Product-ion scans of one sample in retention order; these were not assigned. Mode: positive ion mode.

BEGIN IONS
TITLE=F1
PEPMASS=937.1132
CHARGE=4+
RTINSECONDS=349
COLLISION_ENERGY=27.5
283.1778 95
309.2792 999
310.2831 261
333.5708 61
344.1064 55
357.3911 65
666.5712 73
783.5079 104
885.5497 79
1523.2936 86
END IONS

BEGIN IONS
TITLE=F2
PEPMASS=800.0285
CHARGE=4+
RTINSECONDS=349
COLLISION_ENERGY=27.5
244.4686 44
283.1777 53
283.2661 49
307.2635 45
309.2795 999
310.2847 152
343.9119 53
348.3732 46
352.4183 47
782.5688 65
856.3198 56
1254.5352 66
1637.6050 67
1827.8629 66
END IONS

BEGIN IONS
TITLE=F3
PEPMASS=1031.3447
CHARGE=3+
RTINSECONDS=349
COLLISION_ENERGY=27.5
257.3797 81
275.6829 123
307.2650 130
309.2798 999
310.2831 106
601.4452 121
844.7230 118
1004.4816 126
1530.9691 144
2131.2134 152
2937.6235 197
END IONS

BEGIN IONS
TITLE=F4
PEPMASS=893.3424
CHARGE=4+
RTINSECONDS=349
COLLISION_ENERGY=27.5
283.7878 82
309.2797 999
310.2835 262
380.1360 88
483.3506 92
730.1516 105
851.6406 107
919.9748 112
1987.0576 102
2221.8318 120
END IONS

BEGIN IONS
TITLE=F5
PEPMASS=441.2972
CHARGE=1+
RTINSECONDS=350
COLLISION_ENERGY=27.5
91.9511 311
209.1777 141
286.2803 130
389.7313 134
441.3002 999
END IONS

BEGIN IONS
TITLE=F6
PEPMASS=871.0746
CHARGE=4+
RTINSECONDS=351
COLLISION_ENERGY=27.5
283.2628 86
309.2800 999
310.2830 177
379.5971 90
1725.8904 110
2156.5791 112
END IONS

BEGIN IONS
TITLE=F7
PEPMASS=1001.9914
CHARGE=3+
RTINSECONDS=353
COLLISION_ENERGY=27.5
243.5747 52
309.2798 999
310.2837 80
311.7786 62
340.9233 69
729.6673 83
860.2023 78
1271.5396 90
END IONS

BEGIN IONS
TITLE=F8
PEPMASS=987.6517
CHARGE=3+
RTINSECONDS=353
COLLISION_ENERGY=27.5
297.8000 56
307.2657 86
309.2800 999
310.2835 88
639.6617 73
849.0923 73
1005.8416 97
1068.1790 76
1811.6187 86
END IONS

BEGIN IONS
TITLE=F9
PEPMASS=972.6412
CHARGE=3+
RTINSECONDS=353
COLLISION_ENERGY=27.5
205.4961 64
299.2574 61
307.2632 142
308.2682 94
309.2794 999
310.2850 169
319.4991 72
663.3796 84
673.2310 113
1224.2570 88
1350.5732 108
END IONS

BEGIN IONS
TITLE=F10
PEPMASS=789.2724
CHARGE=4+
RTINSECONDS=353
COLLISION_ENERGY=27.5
242.4323 44
246.3255 53
248.7341 50
286.2669 51
297.2122 49
309.2794 999
310.2838 152
459.2795 83
534.2754 68
777.6246 74
868.8228 73
END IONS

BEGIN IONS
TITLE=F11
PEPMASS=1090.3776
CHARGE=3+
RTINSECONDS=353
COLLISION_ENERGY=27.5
246.8351 149
254.6522 160
260.9980 144
265.2021 170
309.2783 999
309.6428 192
314.1595 167
368.4110 197
424.7873 202
475.7197 198
837.6539 226
900.4780 244
1378.1802 236
2068.2910 244
3245.8164 291
END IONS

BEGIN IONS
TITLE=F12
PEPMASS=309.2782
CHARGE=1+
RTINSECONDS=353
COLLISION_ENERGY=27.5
52.4788 168
62.5411 182
65.2982 201
75.8366 203
91.9525 999
92.6275 222
147.7397 242
160.9449 234
298.4537 215
309.2812 572
END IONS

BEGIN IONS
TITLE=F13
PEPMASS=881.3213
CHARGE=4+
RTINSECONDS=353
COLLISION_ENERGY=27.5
309.2794 999
310.2845 245
951.6018 183
1017.7874 191
1671.8920 192
2363.3477 219
END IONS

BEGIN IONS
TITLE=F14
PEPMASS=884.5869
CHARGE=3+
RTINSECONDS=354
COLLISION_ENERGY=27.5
187.9979 77
193.7533 76
307.2627 104
309.2799 999
310.2839 267
435.1755 101
443.7383 106
485.6395 115
603.9962 118
956.6808 124
END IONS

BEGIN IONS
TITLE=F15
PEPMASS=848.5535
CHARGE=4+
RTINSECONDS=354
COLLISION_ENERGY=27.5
261.2625 153
283.2648 270
309.2798 999
326.3515 171
773.7253 208
916.8187 193
963.0823 218
1099.4304 214
1208.1957 237
1545.8149 245
1589.0897 227
1673.1810 255
3014.9463 257
END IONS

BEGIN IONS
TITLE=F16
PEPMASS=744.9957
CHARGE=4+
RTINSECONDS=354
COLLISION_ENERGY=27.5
233.0796 168
309.2799 999
381.5434 190
404.4679 248
636.8449 275
872.6577 278
902.0258 263
2783.5017 373
2843.2434 356
END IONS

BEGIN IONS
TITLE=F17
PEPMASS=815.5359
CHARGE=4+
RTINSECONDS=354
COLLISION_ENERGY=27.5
251.0855 230
256.7583 180
309.2793 999
END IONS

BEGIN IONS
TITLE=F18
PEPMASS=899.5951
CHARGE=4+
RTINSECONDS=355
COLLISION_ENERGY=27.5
268.3946 47
275.9370 53
309.2796 999
310.2844 137
327.6018 55
1763.8258 75
3362.2161 88
END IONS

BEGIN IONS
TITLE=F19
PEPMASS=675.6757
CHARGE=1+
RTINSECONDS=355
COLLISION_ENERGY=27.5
81.0924 108
91.9492 222
91.9546 222
97.1017 117
184.0742 999
185.0774 239
186.0790 132
211.8498 106
321.3173 206
338.3421 214
642.8521 132
END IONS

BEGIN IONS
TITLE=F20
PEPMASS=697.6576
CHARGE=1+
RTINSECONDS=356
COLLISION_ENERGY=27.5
70.0235 133
91.9482 332
91.9546 386
137.9758 113
360.3250 999
514.4525 208
541.8763 143
547.5049 140
END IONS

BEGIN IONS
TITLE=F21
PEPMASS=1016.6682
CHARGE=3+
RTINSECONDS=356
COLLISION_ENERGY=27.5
209.1862 36
217.4028 37
272.2570 42
274.7241 49
286.7500 41
309.2798 999
310.2827 116
404.3017 47
507.2827 61
END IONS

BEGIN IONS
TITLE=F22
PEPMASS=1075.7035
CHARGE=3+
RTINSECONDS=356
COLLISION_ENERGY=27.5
309.2793 999
310.2842 138
379.0335 123
488.9608 126
493.1738 137
598.6083 160
599.3495 143
632.2368 141
1044.7626 150
1056.4957 165
1476.8589 158
3070.1365 198
END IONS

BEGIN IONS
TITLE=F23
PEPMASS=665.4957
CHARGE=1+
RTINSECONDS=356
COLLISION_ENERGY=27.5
58.9198 62
73.9441 81
86.9268 65
91.9516 333
97.9314 68
131.8775 83
191.2347 76
618.1629 92
665.4993 999
END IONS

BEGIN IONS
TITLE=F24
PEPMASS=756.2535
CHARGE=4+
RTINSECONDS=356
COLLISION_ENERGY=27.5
225.4515 92
305.0506 101
309.2795 999
363.3673 118
439.9560 116
678.7295 124
719.2575 129
966.5068 163
1475.9427 148
1939.8826 177
2474.5552 201
END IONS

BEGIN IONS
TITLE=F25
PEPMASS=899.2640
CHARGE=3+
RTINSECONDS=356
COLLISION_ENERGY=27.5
259.5475 55
271.1898 62
289.3593 73
307.2623 100
309.2798 999
310.2828 195
327.2001 66
399.8467 75
508.8077 129
577.4178 72
601.8193 88
1492.7494 87
2195.8647 102
2567.3418 104
END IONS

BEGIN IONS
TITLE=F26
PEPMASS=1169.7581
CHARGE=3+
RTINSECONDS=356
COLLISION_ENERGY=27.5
309.2804 999
417.0652 273
487.9907 302
508.6443 355
655.5251 336
754.0028 366
1043.7794 393
2068.7422 412
2511.6626 452
END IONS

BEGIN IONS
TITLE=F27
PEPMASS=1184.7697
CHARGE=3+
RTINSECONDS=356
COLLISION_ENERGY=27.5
294.2859 265
309.2793 999
322.8120 243
358.6007 281
518.5825 308
560.9171 360
2171.2898 441
END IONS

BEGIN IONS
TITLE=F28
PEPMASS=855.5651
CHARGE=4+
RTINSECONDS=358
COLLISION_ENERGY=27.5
283.1765 45
283.2655 63
309.2794 999
310.2832 249
327.2046 53
404.1443 63
514.8076 66
757.1359 64
915.3235 61
1281.7625 81
1635.4414 83
1811.0823 79
3338.6135 77
END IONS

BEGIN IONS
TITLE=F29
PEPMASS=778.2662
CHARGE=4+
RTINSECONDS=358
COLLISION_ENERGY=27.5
256.1664 49
269.0584 58
283.1757 49
283.2665 68
309.2798 999
310.2836 126
471.5453 52
490.5475 56
508.7238 61
611.0252 68
1155.4337 83
END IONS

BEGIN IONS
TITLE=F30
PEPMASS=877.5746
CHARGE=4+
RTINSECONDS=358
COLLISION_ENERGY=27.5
258.7928 79
309.2796 999
310.2834 177
311.2857 95
353.3025 103
399.3974 89
399.5188 88
418.6541 76
1119.0394 101
1120.8647 97
END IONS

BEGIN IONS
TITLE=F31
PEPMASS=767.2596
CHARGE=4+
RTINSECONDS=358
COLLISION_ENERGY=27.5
210.7909 63
235.6331 63
258.5754 70
264.7393 74
283.1756 67
309.2803 999
310.2845 143
452.8766 76
699.4807 90
835.2324 89
1818.5833 110
2147.4385 106
2300.4717 101
2610.6323 103
2843.7217 110
END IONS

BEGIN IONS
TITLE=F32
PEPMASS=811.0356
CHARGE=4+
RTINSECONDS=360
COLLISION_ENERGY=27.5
283.1761 37
300.4752 39
307.3947 36
309.1981 39
309.2795 999
310.2828 168
334.3310 37
1037.6016 59
END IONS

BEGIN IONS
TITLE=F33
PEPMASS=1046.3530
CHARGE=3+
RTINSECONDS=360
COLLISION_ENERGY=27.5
230.4346 56
309.2801 999
310.2824 99
411.4577 53
961.8104 70
1380.6320 74
1613.4133 76
END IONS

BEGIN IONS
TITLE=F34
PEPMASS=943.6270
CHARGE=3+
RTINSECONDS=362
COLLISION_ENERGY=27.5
216.4392 41
283.1769 43
301.6845 50
309.2797 999
310.2821 161
320.5337 59
508.3363 115
1755.2123 67
END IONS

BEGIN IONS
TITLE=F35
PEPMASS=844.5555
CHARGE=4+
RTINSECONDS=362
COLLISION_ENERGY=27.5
309.2795 999
310.2828 265
337.1139 46
555.6824 59
661.4821 258
785.4788 167
844.5504 87
1027.4230 73
1396.7493 78
1554.1732 67
2310.2749 77
3366.5957 74
END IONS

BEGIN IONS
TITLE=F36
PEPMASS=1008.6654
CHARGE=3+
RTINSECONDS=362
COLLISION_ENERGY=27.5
283.2646 708
309.2792 999
319.6707 224
428.6328 247
1722.9484 269
1903.7023 335
END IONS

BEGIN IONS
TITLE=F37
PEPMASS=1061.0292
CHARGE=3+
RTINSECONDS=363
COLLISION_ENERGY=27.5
233.8900 69
305.2026 92
309.2798 999
310.2834 150
375.8432 70
544.0100 87
614.5644 73
632.8544 77
1806.6558 105
2054.6118 101
2332.2651 126
END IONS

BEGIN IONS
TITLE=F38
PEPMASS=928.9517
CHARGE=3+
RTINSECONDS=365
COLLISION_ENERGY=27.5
191.5833 36
275.4342 42
288.6708 45
309.2797 999
310.2831 125
355.4324 45
649.9572 47
720.4510 54
1428.0994 60
1906.4889 64
2567.5112 67
END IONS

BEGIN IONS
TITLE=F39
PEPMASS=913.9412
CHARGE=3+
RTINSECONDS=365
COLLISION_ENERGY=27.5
230.5257 48
307.2621 71
309.2798 999
310.2847 78
951.8320 78
1827.1056 83
1999.0438 89
END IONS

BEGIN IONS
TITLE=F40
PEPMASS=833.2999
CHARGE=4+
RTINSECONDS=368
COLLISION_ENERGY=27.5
283.2616 75
309.2791 999
310.2821 208
345.7611 67
916.0311 95
2549.7559 108
END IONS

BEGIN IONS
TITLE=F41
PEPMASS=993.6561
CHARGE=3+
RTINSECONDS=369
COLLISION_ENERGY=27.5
221.7562 150
250.4565 165
283.2637 339
292.2605 163
309.2794 999
353.7650 147
554.9463 169
1116.8164 253
1210.3555 191
1699.7672 248
END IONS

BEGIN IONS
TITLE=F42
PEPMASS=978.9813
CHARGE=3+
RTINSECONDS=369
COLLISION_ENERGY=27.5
280.9684 158
283.2640 445
309.2801 999
309.3100 165
954.2427 210
1211.7404 236
2004.9751 223
2061.6213 234
2227.0088 263
END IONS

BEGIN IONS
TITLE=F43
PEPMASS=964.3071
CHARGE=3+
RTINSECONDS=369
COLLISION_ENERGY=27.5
217.6821 122
230.3263 121
283.2656 705
309.2802 999
336.4516 162
589.3911 185
966.2934 209
END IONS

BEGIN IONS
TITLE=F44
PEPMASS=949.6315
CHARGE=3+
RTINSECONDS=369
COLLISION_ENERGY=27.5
253.6107 147
264.1094 151
264.5889 169
283.2649 629
295.5538 184
309.2795 999
310.2812 322
368.9688 171
447.1013 187
475.6673 204
556.1718 243
926.3065 264
END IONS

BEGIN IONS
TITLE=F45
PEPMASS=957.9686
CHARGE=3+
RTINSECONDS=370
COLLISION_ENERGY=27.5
213.5884 24
283.1752 44
309.2794 999
310.2845 180
327.2037 51
347.8247 27
353.0916 28
359.6868 31
367.6748 27
446.9204 31
658.5578 31
1222.3501 40
END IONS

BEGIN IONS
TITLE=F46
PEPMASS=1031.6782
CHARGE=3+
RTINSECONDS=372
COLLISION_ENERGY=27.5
234.5361 40
282.1086 44
283.2279 43
309.2797 999
310.2838 113
362.8006 43
390.4263 49
481.8722 44
495.4127 46
556.0007 50
991.4822 56
1184.4503 55
END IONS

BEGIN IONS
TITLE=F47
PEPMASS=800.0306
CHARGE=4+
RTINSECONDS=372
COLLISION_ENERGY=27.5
309.2793 999
310.2838 188
322.4073 58
355.8514 59
553.3543 69
766.7925 68
1127.1217 79
1666.3273 81
END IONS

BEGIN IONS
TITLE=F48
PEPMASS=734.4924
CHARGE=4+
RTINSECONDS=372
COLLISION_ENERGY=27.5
205.3930 177
207.6789 203
229.2052 222
309.2800 999
335.5936 258
436.2771 262
455.7027 326
717.5545 288
868.8143 273
2639.8455 365
END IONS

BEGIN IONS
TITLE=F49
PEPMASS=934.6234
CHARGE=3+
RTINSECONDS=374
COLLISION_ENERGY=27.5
253.9180 151
283.2638 565
309.2791 999
309.8642 184
416.9121 176
456.9804 214
669.3875 203
742.4777 221
850.5338 231
1265.0538 246
END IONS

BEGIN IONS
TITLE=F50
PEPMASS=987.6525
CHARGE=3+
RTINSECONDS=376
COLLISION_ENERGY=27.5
230.2264 21
235.8929 17
293.7941 20
309.2793 999
310.2823 150
311.2935 24
327.2054 33
331.1764 27
387.2987 21
590.8223 23
1064.5260 26
1245.6608 27
1250.1786 30
1646.1774 28
2787.6165 41
END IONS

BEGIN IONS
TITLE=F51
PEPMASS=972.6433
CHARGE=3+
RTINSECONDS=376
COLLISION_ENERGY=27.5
283.1736 23
309.2795 999
310.2833 122
327.2058 36
419.2303 21
595.1824 28
648.8405 27
1254.5507 31
2563.9187 37
END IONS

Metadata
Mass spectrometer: Thermo Q Exactive Orbitrap
This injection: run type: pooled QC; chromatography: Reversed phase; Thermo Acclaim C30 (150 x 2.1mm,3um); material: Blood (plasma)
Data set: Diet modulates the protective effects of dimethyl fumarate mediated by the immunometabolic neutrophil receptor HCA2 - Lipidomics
